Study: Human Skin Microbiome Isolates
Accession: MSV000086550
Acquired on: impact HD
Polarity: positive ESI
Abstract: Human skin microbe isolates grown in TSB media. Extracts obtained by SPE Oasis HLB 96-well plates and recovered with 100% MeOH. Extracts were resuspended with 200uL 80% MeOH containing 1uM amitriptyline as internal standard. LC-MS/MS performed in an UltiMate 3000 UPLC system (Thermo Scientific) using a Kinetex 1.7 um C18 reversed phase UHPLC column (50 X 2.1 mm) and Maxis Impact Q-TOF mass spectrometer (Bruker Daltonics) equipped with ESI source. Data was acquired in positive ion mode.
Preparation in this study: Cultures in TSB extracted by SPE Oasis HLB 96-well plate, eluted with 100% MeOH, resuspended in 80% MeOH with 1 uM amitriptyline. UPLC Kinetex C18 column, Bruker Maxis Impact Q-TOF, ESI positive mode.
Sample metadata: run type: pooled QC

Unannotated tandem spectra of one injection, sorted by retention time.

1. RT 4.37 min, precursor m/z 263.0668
      m/e         I
 263.0666       999
 249.0529        28
 245.0542        27
 236.0727        42
 235.0700       495
 234.0612       169
 227.0042        33
 225.0231        40
 223.0274        35
 220.0744        34
 219.0725       183
 217.0571        40
 208.9943        29
 208.0543        73
 207.0716        48
 206.0650       147
 190.0458        42
 180.0604        26
 152.9818        49
 148.9868       107
 132.0177       176
 130.9744       218

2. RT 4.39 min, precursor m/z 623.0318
      m/e         I
 623.0309       807
 558.0151       331
 541.0059        95
 540.0040       999
 478.9837        37
 477.9849       392
 475.9902       240
 457.9775        69
 455.9819       225
 415.9650       145
 413.9702       148
 411.9747        35
 395.9596        41
 393.9630       252
 391.9677        37
 373.9558        43
 353.9460        60
 352.9357        34
 351.9498        86
 333.9392        48
 331.9435       140
 329.9477        48
 311.9361        47
 291.9254        53
 290.9144        50
 289.9297        86
 287.9337        42
 274.9179        34
 269.9233        54
 125.9646        34

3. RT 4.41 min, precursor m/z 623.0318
      m/e         I
 623.0316       833
 558.0153       359
 541.0070        96
 540.0038       999
 478.9832        39
 477.9857       404
 475.9893       252
 457.9774        68
 455.9831       219
 415.9659       146
 413.9705       156
 411.9740        35
 395.9606        50
 393.9630       282
 391.9666        37
 373.9553        57
 353.9459        50
 352.9350        45
 351.9505       117
 349.9548        44
 333.9397        47
 331.9431       136
 329.9469        47
 311.9369        43
 309.9399        35
 291.9255        45
 290.9140        47
 289.9311        85
 287.9348        47
 274.9180        40
 269.9226        56
 125.9638        35

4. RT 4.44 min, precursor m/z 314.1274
      m/e         I
 286.0923        53
 270.0877        22
 269.0865       148
 268.0824       999
 213.0895        21
 212.0879       137
 184.0917        64

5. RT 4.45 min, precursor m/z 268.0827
      m/e         I
 268.0823       999
 213.0900       103
 212.0886       547
 196.0906        41
 185.0924       202
 184.0913       753
 168.0330        44
 166.9985        90
 148.9882       164
 147.0917        46
 136.0370        77
 130.9747       304
 121.0726        41
  98.9446        59

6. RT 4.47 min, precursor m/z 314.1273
      m/e         I
 286.0945        62
 269.0856       143
 268.0824       999
 213.0921        20
 212.0890       145
 184.0913        82

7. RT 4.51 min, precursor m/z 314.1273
      m/e         I
 286.0947        80
 270.0885        41
 269.0869       169
 268.0822       999
 256.2474        72
 212.0900       118
 205.0188       103
 187.0060        66
 184.0894        63
 155.1187        63
 130.9745        91
 123.0891        92
 109.0719        85
  97.0696        43
  95.0558        75
  88.0442        50
  87.0125        67
  81.0343        72

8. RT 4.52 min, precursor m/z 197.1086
      m/e         I
 197.1084       372
 195.0941        86
 170.0782        53
 169.1095       304
 155.0525       125
 154.0493       999
 153.0426       129
 150.9459        80
 148.9882        76
 142.9281        74
 141.1144       121
 130.9767       117
 126.0145        87
 125.0873        60
 124.9927       113
 124.0856       544
 116.9579       135
 111.9978        82
 109.0560        87
  98.9452       155
  98.0296       638
  72.0458       107
  70.0298       771

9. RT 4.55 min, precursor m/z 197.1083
      m/e         I
 197.1069       288
 195.0896        57
 180.0781        43
 169.1111       286
 155.0540       132
 154.0497       999
 153.0425       173
 150.9445        61
 141.1140       117
 137.0448        82
 132.9328        71
 130.9751        61
 126.0523        53
 124.9909        92
 124.0852       552
 120.9993       125
 116.9606        57
 111.9972        86
 100.0447        56
  99.0326        51
  98.9444       195
  98.0289       573
  92.9878        47
  72.0459       218
  70.0303       500

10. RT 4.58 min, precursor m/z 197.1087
      m/e         I
 197.1085       216
 195.0934        77
 169.1124       209
 155.0542        69
 154.0493       999
 153.0411       170
 152.0850        49
 150.9453       112
 149.0839        59
 141.1141        69
 137.0447       107
 132.9294       122
 130.9738        71
 124.0842       657
 121.0004       316
 116.9542       131
 111.9978        78
 100.0450       100
  98.9438       139
  98.0290       700
  95.0179       239
  92.9896        55
  77.0032        78
  72.0458       177
  70.0296       458

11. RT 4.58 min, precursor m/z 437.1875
      m/e         I
 437.1871       999
 246.9618        42
 205.0215        52
 167.0007        61
 148.9876        94
 130.9750       205
 120.0536        49

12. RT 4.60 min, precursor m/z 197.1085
      m/e         I
 197.1088       131
 169.1106       270
 155.0563        55
 154.0504       999
 153.0427       159
 152.0818        46
 148.9888        50
 142.9285        45
 141.1124       126
 137.0438        81
 136.9928        54
 134.9723        41
 132.9325        50
 130.9765        70
 126.0488        41
 124.9919        41
 124.0849       396
 122.0069        48
 121.0015       297
 116.9442        47
 111.9997        85
 100.0442       115
  98.9443       178
  98.0292       404
  96.0199        46
  95.0169       188
  77.0048        38
  72.9023        56
  72.0454       237
  70.0302       280

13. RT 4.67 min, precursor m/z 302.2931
      m/e         I
 302.2930       999
 284.2811       187
 258.2646        55
 240.2520        53
 148.9868        67
 130.9771        68
 109.0736        54
 106.0548        55
  88.0439        87

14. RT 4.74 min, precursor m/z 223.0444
      m/e         I
 214.9671        42
 210.9908       124
 209.9956        75
 208.9931       999
 208.0156        57
 207.0130       687
 198.9752        25
 196.9568        48
 194.9741        27
 192.9777        79
 191.9811        83
 190.9806       741
 189.0004        54
 180.9582        22
 178.9459        28
 169.0122        56
 164.9623        34
 162.9485        31
 150.9987        78
 149.0190        24
 148.9873        21
 132.9867        53
 132.9366        20
 130.9737        45
 114.9229        25
  74.9911        23
  73.0121        53

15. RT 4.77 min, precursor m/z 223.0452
      m/e         I
 214.9685        30
 210.9897        97
 209.9946       103
 208.9930       999
 208.0146        75
 207.0130       652
 196.9565        53
 194.9772        27
 192.9772        64
 191.9813        79
 190.9807       738
 189.0007        57
 180.9590        31
 178.9433        34
 169.0119        83
 164.9619        22
 162.9458        33
 152.9790        22
 151.0001        79
 132.9878        55
 132.9359        26
 130.9570        28
  74.9919        24
  73.0123        54

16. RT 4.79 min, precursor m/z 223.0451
      m/e         I
 214.9663        23
 210.9921        69
 209.9934        96
 208.9927       999
 208.0154        60
 207.0128       626
 196.9547        80
 194.9745        27
 192.9786        73
 191.9804        74
 190.9806       690
 189.0010        35
 180.9583        30
 178.9425        22
 170.9897        21
 169.0130        68
 164.9621        33
 162.9458        27
 150.9996       101
 132.9868        26
 118.9703        20
  91.0256        29
  74.9921        26
  73.0125        80

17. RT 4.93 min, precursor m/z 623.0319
      m/e         I
 623.0311       799
 558.0146       325
 541.0048        91
 540.0034       999
 478.9846        38
 477.9843       356
 475.9891       255
 457.9780        69
 455.9828       205
 415.9658       163
 413.9701       172
 395.9584        45
 393.9628       228
 373.9557        41
 353.9457        46
 352.9348        39
 351.9506       115
 333.9397        47
 331.9431       139
 329.9474        43
 311.9346        35
 309.9397        37
 291.9255        47
 290.9132        60
 289.9306        88
 287.9345        43
 274.9178        33
 269.9225        57
 247.9184        33
 245.9208        34
 125.9644        47

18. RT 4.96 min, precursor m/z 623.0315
      m/e         I
 623.0314       848
 558.0153       308
 541.0059       100
 540.0034       999
 477.9849       383
 475.9890       222
 457.9789        72
 455.9814       200
 415.9671       114
 413.9702       168
 411.9732        35
 395.9597        39
 393.9636       228
 391.9654        39
 373.9542        50
 353.9471        50
 352.9341        43
 351.9497       107
 333.9401        37
 331.9434       137
 329.9485        50
 311.9354        39
 309.9406        42
 290.9145        53
 289.9299        77
 287.9355        42
 269.9232        51
 125.9651        38

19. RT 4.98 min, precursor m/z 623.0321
      m/e         I
 623.0314       866
 558.0154       315
 541.0054       101
 540.0040       999
 477.9852       370
 475.9896       223
 457.9778        62
 455.9824       226
 415.9659       149
 413.9707       155
 411.9729        34
 395.9599        38
 393.9630       232
 373.9557        48
 353.9485        47
 351.9500        88
 333.9389        46
 331.9442       124
 329.9483        48
 291.9259        41
 290.9153        46
 289.9301        88
 287.9350        53
 274.9197        35
 269.9240        59

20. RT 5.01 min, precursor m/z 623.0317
      m/e         I
 623.0318       797
 559.0197        36
 558.0150       307
 541.0052        92
 540.0034       999
 478.9847        40
 477.9847       355
 475.9886       230
 457.9767        63
 455.9826       224
 415.9658       153
 413.9701       143
 395.9589        49
 393.9628       257
 391.9683        39
 373.9572        46
 353.9473        43
 352.9336        37
 351.9484        91
 349.9553        33
 333.9383        44
 331.9426       122
 329.9482        51
 311.9366        39
 309.9383        41
 291.9271        47
 290.9146        46
 289.9301        86
 287.9349        48
 274.9196        33
 269.9218        50
 267.9262        32
 125.9641        41

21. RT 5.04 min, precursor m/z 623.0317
      m/e         I
 623.0317       732
 559.0190        37
 558.0147       316
 541.0052        88
 540.0039       999
 478.9826        35
 477.9845       368
 475.9891       215
 457.9781        70
 455.9823       198
 415.9654       139
 413.9702       155
 395.9604        41
 393.9620       266
 391.9669        34
 373.9554        49
 353.9449        51
 352.9340        44
 351.9509       100
 333.9398        37
 331.9432       132
 329.9481        41
 311.9369        34
 309.9402        31
 291.9265        41
 290.9157        52
 289.9303        67
 287.9344        49
 269.9232        52
 245.9207        36
 125.9649        39

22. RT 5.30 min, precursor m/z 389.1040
      m/e         I
 301.0466        51
 300.0497        87
 299.0494       313
 284.9966        36
 283.0186        58
 282.0375        32
 281.0371       141
 266.9844        33
 265.0051        29
 227.0218       111
 226.0262       222
 225.0255       999
 224.0465        71
 223.0458       368
 209.0075        28
 208.9946        31
 208.0144        50
 207.0134       270
 167.0330        91
 149.0204        99

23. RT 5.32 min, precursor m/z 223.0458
      m/e         I
 214.9662        24
 210.9899        96
 209.9929       122
 208.9932       999
 208.0133        62
 207.0132       617
 196.9548        46
 194.9753        52
 192.9784        62
 191.9806        79
 190.9808       567
 189.0009        41
 180.9576        20
 178.9432        27
 170.9918        21
 169.0120        83
 162.9468        31
 150.9996        75
 132.9862        29
  73.0113        32

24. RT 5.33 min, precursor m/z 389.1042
      m/e         I
 301.0475        43
 300.0501        83
 299.0493       310
 284.9982        30
 283.0174        55
 282.0395        28
 281.0372       134
 266.9842        31
 265.0061        23
 227.0215       113
 226.0260       199
 225.0255       999
 224.0464        64
 223.0460       350
 208.9948        29
 208.0139        50
 207.0136       264
 167.0328        84
 149.0203        96

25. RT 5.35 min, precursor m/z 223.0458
      m/e         I
 214.9652        38
 210.9914        79
 209.9939        82
 208.9926       999
 208.0123        32
 207.0137       730
 198.9715        34
 196.9571        54
 194.9798        23
 192.9791        61
 191.9813        38
 190.9811       689
 189.0038        45
 178.9420        43
 169.0115        95
 164.9611        31
 162.9476        34
 150.9994        64
 136.9811        22
 132.9894        25
  91.0241        47
  73.0124        90

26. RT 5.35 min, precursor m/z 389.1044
      m/e         I
 301.0474        57
 300.0504        79
 299.0488       281
 284.9985        40
 283.0180        76
 282.0380        36
 281.0364       108
 265.0069        25
 227.0229       102
 226.0264       189
 225.0254       999
 224.0463        58
 223.0459       319
 208.9936        28
 208.0144        47
 207.0128       256
 167.0326       102
 149.0204        82

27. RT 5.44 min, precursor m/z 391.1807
      m/e         I
 391.1752        78
 389.2499        54
 300.0527        72
 299.0501       274
 283.0217        93
 282.0344        50
 281.0364       137
 227.0087        46
 226.0250       183
 225.0251       999
 224.0524        43
 223.0459       246
 208.0103        42
 207.0133       168
 151.0033        61
 149.0222        82
 130.9741        66

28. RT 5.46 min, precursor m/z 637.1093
      m/e         I
 637.1045       999
 622.1639        73
 621.1528       167
 148.9883        52

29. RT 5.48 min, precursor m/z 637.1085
      m/e         I
 637.1078       999
 621.1550       128
 333.0620        45
 283.2519        93
 255.2188        40
 129.0770        36

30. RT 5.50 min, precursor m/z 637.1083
      m/e         I
 637.1079       999
 622.1556        37
 621.1613        63
 323.1396        30
 283.2510        40
 181.0642        29

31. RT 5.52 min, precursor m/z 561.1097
      m/e         I
 561.1085       999
 559.5151        48
 559.1810        54
 559.1311        69
 223.0439        60

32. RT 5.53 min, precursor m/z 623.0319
      m/e         I
 623.0320       760
 558.0147       296
 541.0071        90
 540.0035       999
 478.9795        32
 477.9853       380
 475.9893       210
 457.9758        72
 455.9830       195
 415.9666       134
 413.9700       147
 395.9587        34
 393.9626       237
 391.9670        45
 373.9564        46
 353.9449        45
 352.9355        33
 351.9513        87
 349.9540        31
 333.9392        42
 331.9438       123
 329.9470        52
 311.9368        37
 309.9401        36
 291.9250        36
 290.9127        42
 289.9298        86
 287.9334        38
 269.9223        43
 125.9646        51

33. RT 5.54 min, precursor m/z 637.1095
      m/e         I
 637.1102       999
 635.3232        44
 635.2365        75
 311.2855        51
 283.2508        58

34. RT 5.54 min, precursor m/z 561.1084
      m/e         I
 561.1088       999
 559.4238        25
 271.1027        27
 130.9788        47

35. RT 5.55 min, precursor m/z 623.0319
      m/e         I
 623.0317       758
 558.0148       336
 541.0076        98
 540.0033       999
 478.9796        41
 477.9849       432
 475.9897       266
 457.9764        80
 455.9823       233
 415.9657       147
 413.9689       165
 411.9732        33
 395.9591        53
 393.9628       283
 373.9569        65
 371.9589        34
 353.9471        67
 352.9330        35
 351.9503       121
 349.9539        42
 333.9393        46
 331.9438       147
 329.9482        57
 311.9353        44
 309.9398        45
 291.9258        51
 290.9151        56
 289.9307        94
 287.9351        55
 274.9190        38
 269.9232        50
 125.9646        59

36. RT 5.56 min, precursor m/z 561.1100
      m/e         I
 561.1108       999
 559.1281        42
 357.0559        29
 286.0005        22
 150.9847        26
 148.9862        22
 130.9772        37

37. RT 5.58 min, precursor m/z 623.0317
      m/e         I
 623.0316       763
 558.0157       329
 541.0073        84
 540.0037       999
 478.9859        45
 477.9850       344
 475.9880       255
 457.9776        66
 455.9832       206
 415.9654       127
 413.9704       129
 395.9586        44
 393.9634       204
 391.9679        32
 373.9549        43
 353.9456        47
 352.9344        34
 351.9515        92
 349.9529        38
 333.9371        37
 331.9433       120
 329.9459        45
 311.9360        40
 291.9251        40
 290.9163        36
 289.9296        76
 287.9344        41
 274.9189        38
 269.9213        45
 125.9641        36

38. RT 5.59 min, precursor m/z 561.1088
      m/e         I
 561.1088       999
 559.5111        21
 559.3664        21
 559.1677        32
 559.1287        52
 225.0260        26

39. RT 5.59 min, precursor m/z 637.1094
      m/e         I
 637.1092       999
 635.3057        37
 619.1011        35
 311.2829        50
 283.2465        35

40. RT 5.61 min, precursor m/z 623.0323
      m/e         I
 623.0320       843
 558.0147       338
 541.0068        99
 540.0040       999
 478.9847        44
 477.9853       433
 475.9889       246
 457.9789        61
 455.9814       202
 415.9661       134
 413.9696       151
 411.9755        35
 395.9593        55
 393.9628       285
 391.9665        41
 373.9549        51
 371.9601        39
 353.9446        55
 352.9352        42
 351.9502       109
 349.9538        41
 333.9395        46
 331.9433       157
 329.9457        39
 311.9363        41
 309.9395        43
 291.9251        40
 290.9135        64
 289.9299        84
 287.9348        43
 269.9233        50
 267.9266        39
 125.9639        48
